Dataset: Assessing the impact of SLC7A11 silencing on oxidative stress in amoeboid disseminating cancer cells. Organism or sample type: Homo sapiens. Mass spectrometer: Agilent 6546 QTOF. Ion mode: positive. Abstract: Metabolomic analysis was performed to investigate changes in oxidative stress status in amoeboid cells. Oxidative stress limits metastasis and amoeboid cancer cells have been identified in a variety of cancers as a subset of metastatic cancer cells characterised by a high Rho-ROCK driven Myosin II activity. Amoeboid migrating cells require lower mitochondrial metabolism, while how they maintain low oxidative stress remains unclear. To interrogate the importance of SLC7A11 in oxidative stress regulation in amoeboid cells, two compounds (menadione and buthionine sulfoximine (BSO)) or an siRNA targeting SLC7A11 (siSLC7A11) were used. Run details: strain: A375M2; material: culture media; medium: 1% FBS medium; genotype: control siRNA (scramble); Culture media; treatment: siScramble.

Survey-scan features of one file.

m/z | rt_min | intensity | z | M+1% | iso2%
281.105 | 7.78 | 6.6e3 | - | - | -
298.868 | 7.78 | 6.3e3 | - | - | -
334.109 | 7.78 | 6.2e3 | - | - | -
292.115 | 7.78 | 6.1e3 | - | - | -
137.045 | 7.80 | 4.3e4 | 1 | 12 | -
247.085 | 7.80 | 3.0e4 | 1 | 20 | -
486.121 | 7.80 | 2.8e4 | 1 | 18 | -
180.086 | 7.80 | 1.6e4 | - | - | -
377.130 | 7.80 | 1.4e4 | - | - | -
275.108 | 7.80 | 1.2e4 | - | - | -
412.860 | 7.80 | 1.1e4 | - | - | -
350.118 | 7.80 | 8.3e3 | - | - | -
202.923 | 7.80 | 6.6e3 | - | - | -
404.190 | 7.81 | 1.5e4 | 1 | 33 | -
508.103 | 7.81 | 8.8e3 | - | - | -
696.968 | 7.81 | 8.6e3 | - | - | -
230.059 | 7.81 | 6.2e3 | - | - | -
521.007 | 7.83 | 4.9e4 | 1 | 13 | 7
186.057 | 7.83 | 4.8e4 | 1 | 14 | 10
202.051 | 7.83 | 3.4e4 | - | - | -
184.041 | 7.83 | 2.6e4 | - | - | -
651.134 | 7.83 | 2.2e4 | 1 | 27 | -
260.089 | 7.83 | 2.0e4 | 1 | 19 | -
269.054 | 7.83 | 2.0e4 | - | - | -
429.231 | 7.83 | 1.9e4 | 1 | 27 | -
542.988 | 7.83 | 1.9e4 | 1 | 22 | -
133.052 | 7.83 | 1.3e4 | - | - | -
262.076 | 7.83 | 1.1e4 | - | - | -
585.153 | 7.83 | 9.5e3 | - | - | -
251.075 | 7.83 | 9.4e3 | - | - | -
635.393 | 7.83 | 6.9e3 | - | - | -
579.145 | 7.83 | 6.7e3 | - | - | -
718.948 | 7.83 | 6.7e3 | - | - | -
289.086 | 7.85 | 4.9e4 | - | - | -
385.241 | 7.85 | 4.2e4 | 1 | 20 | -
510.121 | 7.85 | 4.2e4 | 1 | 25 | -
306.096 | 7.85 | 3.4e4 | - | - | -
657.150 | 7.85 | 1.9e4 | 1 | 29 | -
131.037 | 7.85 | 1.8e4 | - | - | -
160.041 | 7.85 | 1.7e4 | - | - | -
